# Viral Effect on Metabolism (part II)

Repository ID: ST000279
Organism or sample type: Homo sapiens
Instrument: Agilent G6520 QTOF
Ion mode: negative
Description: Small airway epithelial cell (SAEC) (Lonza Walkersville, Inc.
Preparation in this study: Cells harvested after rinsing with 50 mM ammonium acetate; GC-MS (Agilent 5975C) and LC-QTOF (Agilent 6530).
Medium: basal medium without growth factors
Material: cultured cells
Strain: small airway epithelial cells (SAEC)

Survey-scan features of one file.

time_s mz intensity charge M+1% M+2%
852 258.921 1.6e3 - - -
852 271.021 1.5e3 - - -
852 230.991 1.4e3 - - -
852 495.270 1.4e3 - - -
852 289.115 1.4e3 - - -
852 501.270 1.2e3 - - -
852 460.301 1.1e3 - - -
852 281.248 1.1e3 - - -
853 391.246 1.3e3 - - -
853 462.277 1.2e3 - - -
855 220.887 3.2e3 - - -
855 503.271 1.1e3 - - -
856 517.286 1.5e3 - - -
856 471.266 1.3e3 - - -
856 276.221 1.0e3 - - -
856 624.410 1.0e3 - - -
857 432.264 1.7e3 - - -
858 248.052 9.9e2 - - -
859 235.181 1.6e3 - - -
859 474.272 1.2e3 - - -
859 351.096 1.1e3 - - -
860 459.310 3.5e3 - - -
862 583.346 1.5e3 - - -
862 565.315 1.0e3 - - -
863 463.286 1.8e3 - - -
863 330.983 1.5e3 - - -
863 460.305 1.3e3 - - -
863 624.401 1.1e3 - - -
863 180.995 1.1e3 - - -
864 365.231 1.7e3 - - -
864 61.989 1.7e3 - - -
864 351.093 1.6e3 - - -
865 325.019 1.8e3 - - -
865 112.984 1.0e3 - - -
866 261.126 1.2e3 - - -
866 178.984 1.1e3 - - -
867 445.278 1.0e3 - - -
868 417.268 1.6e3 - - -
868 263.105 1.1e3 - - -
870 474.279 1.5e3 - - -
870 334.144 1.1e3 - - -
870 663.357 1.0e3 - - -
871 414.252 1.6e3 - - -
871 608.382 1.3e3 - - -
871 460.296 1.2e3 - - -
871 263.043 1.0e3 - - -
871 429.260 1.0e3 - - -
872 463.290 1.7e3 - - -
872 471.267 1.2e3 - - -
872 621.353 1.0e3 - - -
873 180.990 1.6e3 - - -
873 472.256 1.4e3 - - -
873 600.373 1.0e3 - - -
874 391.250 1.7e3 - - -
875 174.956 1.6e3 - - -
876 318.147 1.2e3 - - -
877 448.268 1.7e3 - - -
877 239.014 1.3e3 - - -
877 430.973 1.1e3 - - -
878 487.281 3.1e3 - - -
878 419.256 1.1e3 - - -
878 637.346 1.0e3 - - -
878 664.341 1.0e3 - - -
879 275.104 1.4e3 - - -
879 663.350 1.3e3 - - -
879 156.948 1.2e3 - - -
879 297.198 1.1e3 - - -
880 489.283 2.7e3 - - -
880 209.069 1.9e3 - - -
881 262.075 1.4e3 - - -
882 488.282 1.6e3 - - -
882 291.103 1.5e3 - - -
882 591.335 1.4e3 - - -
882 517.280 1.4e3 - - -
882 474.276 1.2e3 - - -
883 325.020 1.9e3 - - -
883 351.041 1.5e3 - - -
883 180.995 1.3e3 - - -
883 368.016 1.1e3 - - -
883 662.372 1.1e3 - - -
883 403.972 1.1e3 - - -
883 529.284 1.0e3 - - -
883 502.247 9.9e2 - - -
883 755.456 9.9e2 - - -
884 228.100 1.8e3 - - -
884 651.114 1.4e3 - - -
884 260.088 1.2e3 - - -
884 695.075 1.1e3 - - -
884 490.284 1.1e3 - - -
884 381.984 1.1e3 - - -
884 304.056 1.0e3 - - -
885 346.031 2.0e3 - - -
885 391.248 1.6e3 - - -
885 288.067 1.5e3 - - -
885 673.097 1.5e3 - - -
885 448.272 1.5e3 - - -
885 679.104 1.1e3 - - -
885 368.011 1.0e3 - - -
886 143.046 2.8e3 - - -
886 387.996 2.7e3 - - -
886 657.121 2.2e3 1 30 -
886 635.358 1.4e3 - - -
886 418.250 1.3e3 - - -
886 195.032 1.2e3 - - -
887 372.022 2.7e3 - - -
887 254.076 2.0e3 - - -
887 345.028 1.9e3 - - -
887 280.985 1.4e3 - - -
887 330.984 1.4e3 - - -
887 409.979 1.3e3 - - -
887 513.288 1.3e3 - - -
887 210.087 1.1e3 - - -
887 160.008 1.1e3 - - -
887 501.264 1.0e3 - - -
887 530.297 1.0e3 - - -
888 128.036 1.9e3 - - -
888 471.261 1.3e3 - - -
888 511.271 1.1e3 - - -
889 514.300 2.5e3 - - -
889 540.309 1.2e3 - - -
889 388.134 1.1e3 - - -
889 277.055 1.1e3 - - -
890 205.053 1.6e3 - - -
890 488.963 1.5e3 - - -
891 241.219 9.9e2 - - -
893 228.093 1.9e3 - - -
893 380.975 1.7e3 - - -
893 609.353 1.6e3 - - -
893 351.092 1.3e3 - - -
893 517.283 1.3e3 - - -
894 249.027 3.1e3 - - -
894 275.106 1.5e3 - - -
894 450.309 1.3e3 - - -
894 334.143 1.1e3 - - -
895 310.879 1.0e3 - - -
896 274.054 1.7e3 - - -
896 438.966 1.5e3 - - -
896 145.095 1.0e3 - - -
897 475.299 1.4e3 - - -
897 471.264 1.3e3 - - -
897 445.280 1.2e3 - - -
897 263.039 1.2e3 - - -
898 432.267 1.4e3 - - -
898 488.277 1.4e3 - - -
898 281.021 1.3e3 - - -
900 383.035 3.3e3 - - -
900 206.071 1.8e3 - - -
900 413.156 1.3e3 - - -
900 430.247 1.2e3 - - -
900 359.201 1.1e3 - - -
900 423.028 9.9e2 - - -
901 407.054 1.6e3 - - -
901 418.252 1.2e3 - - -
901 263.106 1.1e3 - - -
902 474.276 1.2e3 - - -
902 565.318 1.0e3 - - -
903 347.211 1.4e3 - - -
903 253.068 1.3e3 - - -
903 488.283 1.3e3 - - -
904 230.987 1.4e3 - - -
904 603.348 1.0e3 - - -
905 195.033 1.0e3 - - -
906 388.970 1.7e3 - - -
906 471.267 1.5e3 - - -
906 228.932 1.4e3 - - -
906 297.027 1.3e3 - - -
906 272.083 1.1e3 - - -
907 460.300 1.0e3 - - -
908 134.972 1.1e3 - - -
909 280.982 1.6e3 - - -
909 448.267 1.4e3 - - -
909 423.283 1.1e3 - - -
909 310.881 1.0e3 - - -
909 308.080 1.0e3 - - -
910 360.067 1.9e3 - - -
910 262.082 9.9e2 - - -
911 196.994 1.8e3 - - -
911 365.230 1.7e3 - - -
911 130.991 1.4e3 - - -
911 192.071 1.2e3 - - -
911 318.147 1.2e3 - - -
911 269.042 1.1e3 - - -
911 477.316 1.0e3 - - -
911 501.263 1.0e3 - - -
912 260.107 3.4e3 - - -
912 261.123 1.5e3 - - -
912 460.308 1.3e3 - - -
912 254.023 1.1e3 - - -
913 132.997 1.6e3 - - -
914 325.019 1.9e3 - - -
914 448.271 1.6e3 - - -
914 592.328 1.1e3 - - -
914 444.247 1.1e3 - - -
914 706.999 1.1e3 - - -
915 262.077 1.3e3 - - -
915 245.109 1.1e3 - - -
916 450.311 1.4e3 - - -
916 511.275 1.1e3 - - -
916 327.016 9.9e2 - - -
917 180.992 1.4e3 - - -
917 490.294 1.1e3 - - -
919 313.051 2.4e3 - - -
919 325.175 1.0e3 - - -
920 513.289 1.2e3 - - -
921 304.169 1.5e3 - - -
921 366.983 1.2e3 - - -
921 288.974 1.0e3 - - -
922 313.054 2.0e3 - - -
922 339.030 1.3e3 - - -
922 345.090 1.2e3 - - -
922 495.266 1.2e3 - - -
922 244.906 1.1e3 - - -
922 503.281 1.1e3 - - -
922 635.353 1.0e3 - - -
922 502.348 9.9e2 - - -
923 215.036 1.3e3 - - -
923 272.152 1.2e3 - - -
924 344.007 2.0e3 - - -
924 156.950 1.6e3 - - -
924 291.100 1.4e3 - - -
924 495.273 1.3e3 - - -
924 297.201 1.3e3 - - -
924 477.328 1.3e3 - - -
925 255.027 1.9e3 - - -
925 471.270 1.1e3 - - -
926 174.053 3.0e3 - - -
926 249.022 2.5e3 - - -
926 218.068 1.8e3 - - -
926 515.290 1.4e3 - - -
926 269.044 1.1e3 - - -
927 130.993 3.5e3 - - -
927 180.990 1.4e3 - - -
927 608.385 1.3e3 - - -
927 418.255 1.1e3 - - -
927 176.932 1.0e3 - - -
928 220.887 1.7e3 - - -
928 497.270 1.0e3 - - -
929 258.921 1.9e3 - - -
929 609.359 1.2e3 - - -
930 194.982 1.0e3 - - -
931 134.975 1.3e3 - - -
931 228.931 1.1e3 - - -
932 129.019 2.0e3 - - -
932 173.082 2.0e3 - - -
932 613.139 1.4e3 1 30 -
933 187.098 3.3e3 - - -
934 154.990 2.2e3 - - -
935 117.015 1.9e3 - - -
935 450.309 1.3e3 - - -
937 71.015 2.9e3 - - -
937 232.062 1.2e3 - - -
938 152.046 2.3e3 - - -
938 115.074 1.5e3 - - -
938 215.036 1.0e3 - - -
939 68.052 2.7e3 - - -
939 212.000 2.7e3 - - -
939 230.990 1.7e3 - - -
939 330.985 1.0e3 - - -
940 154.087 2.0e3 - - -
940 168.012 1.5e3 - - -
941 621.355 1.0e3 - - -
943 280.984 1.4e3 - - -
943 417.270 1.1e3 - - -
944 666.010 1.4e3 - - -
945 644.028 2.4e3 1 28 16
945 650.036 2.1e3 1 27 -
946 302.533 2.0e3 - - -
946 205.053 1.2e3 - - -
947 229.016 2.7e3 - - -
947 253.217 2.7e3 - - -
947 337.233 2.5e3 - - -
947 171.007 2.3e3 - - -
947 241.217 2.1e3 - - -
947 957.969 2.1e3 - - -
947 281.248 1.8e3 - - -
947 119.136 1.4e3 - - -
947 274.053 1.1e3 - - -
949 96.970 3.3e3 - - -
949 287.026 1.3e3 - - -
949 195.034 1.0e3 - - -
950 193.982 1.9e3 - - -
950 609.352 1.5e3 - - -
950 156.953 1.3e3 - - -
950 583.345 1.2e3 - - -
951 264.039 2.2e3 - - -
951 289.033 2.1e3 - - -
951 535.038 1.3e3 - - -
952 196.993 1.5e3 - - -
952 624.982 1.2e3 - - -
953 603.001 2.5e3 - - -
953 171.066 2.5e3 - - -
953 609.013 2.1e3 - - -
953 318.259 1.3e3 - - -
953 167.025 1.3e3 - - -
954 134.917 1.1e3 - - -
955 118.942 3.4e3 - - -
955 160.963 1.3e3 - - -
956 138.979 2.0e3 - - -
956 475.293 1.2e3 - - -
957 193.054 2.6e3 - - -
957 198.956 1.1e3 - - -
958 288.952 1.5e3 - - -
959 347.211 1.4e3 - - -
959 469.042 1.3e3 - - -
959 230.988 1.3e3 - - -
959 304.060 1.2e3 - - -
959 196.997 1.2e3 - - -
960 322.044 2.1e3 - - -
960 143.108 1.6e3 - - -
960 241.145 1.1e3 - - -
961 582.369 2.3e3 - - -
961 463.035 1.3e3 - - -
961 180.993 1.2e3 - - -
961 423.274 1.2e3 - - -
961 414.250 1.2e3 - - -
961 337.235 1.0e3 - - -
964 461.287 1.7e3 - - -
964 156.952 1.1e3 - - -
965 583.353 1.2e3 - - -
966 253.070 1.1e3 - - -
966 409.275 1.0e3 - - -
967 255.025 1.3e3 - - -
967 196.995 1.2e3 - - -
967 423.279 1.0e3 - - -
968 220.888 1.6e3 - - -
968 461.292 1.5e3 - - -
968 156.949 1.2e3 - - -
969 463.289 1.3e3 - - -
970 404.231 1.1e3 - - -
971 132.997 1.4e3 - - -
974 359.200 1.1e3 - - -
976 271.084 1.0e3 - - -
977 369.006 1.2e3 - - -
978 226.995 3.3e3 - - -
978 365.234 1.3e3 - - -
978 308.939 1.2e3 - - -
979 226.993 2.9e3 - - -
979 375.006 1.4e3 - - -
979 390.985 1.1e3 - - -
979 418.250 1.0e3 - - -
980 242.966 2.0e3 - - -
980 292.967 1.4e3 - - -
981 122.133 1.3e3 - - -
981 263.036 1.1e3 - - -
982 463.296 1.4e3 - - -
983 337.235 1.0e3 - - -
984 281.247 1.2e3 - - -
986 156.954 1.2e3 - - -
986 419.269 9.9e2 - - -
987 276.222 1.3e3 - - -
988 588.073 1.1e3 - - -
990 156.951 1.4e3 - - -
990 134.972 1.3e3 - - -
993 604.068 1.9e3 1 23 -
993 174.958 1.2e3 - - -
993 423.276 1.2e3 - - -
995 417.270 1.1e3 - - -
997 475.299 1.2e3 - - -
998 477.324 1.1e3 - - -
1000 255.026 1.5e3 - - -
1003 174.953 2.9e3 - - -
1005 609.347 1.5e3 - - -
1005 118.953 1.0e3 - - -
1006 249.019 1.8e3 - - -
1006 181.011 1.7e3 - - -
1006 489.278 1.4e3 - - -
1007 174.952 2.9e3 - - -
1007 78.960 1.3e3 - - -
1007 294.997 1.1e3 - - -
1009 305.067 2.5e3 2 25 -
1011 649.099 1.7e3 1 31 32
1011 655.106 1.6e3 - - -
1011 671.081 1.3e3 - - -
1012 317.057 1.1e3 - - -
1014 565.320 1.2e3 - - -
1014 475.295 1.1e3 - - -
1016 249.017 1.8e3 - - -
1019 489.287 1.5e3 - - -
1019 448.274 1.3e3 - - -
1019 237.094 1.1e3 - - -
1021 391.251 1.6e3 - - -
1021 499.279 1.0e3 - - -
1022 263.036 1.0e3 - - -
1023 192.903 1.0e3 - - -
1025 196.995 1.3e3 - - -
1026 362.050 3.3e3 - - -
1026 237.091 1.1e3 - - -
1028 209.069 1.4e3 - - -
1028 205.053 1.1e3 - - -
1028 418.250 1.1e3 - - -
1029 450.313 1.8e3 - - -
1029 156.950 1.6e3 - - -
1029 515.292 1.1e3 - - -
1030 474.284 1.1e3 - - -
1031 285.099 3.4e3 - - -
1031 365.239 1.3e3 - - -
1032 253.070 1.1e3 - - -
1032 271.082 1.0e3 - - -
1033 247.057 3.4e3 - - -
1033 325.019 1.1e3 - - -
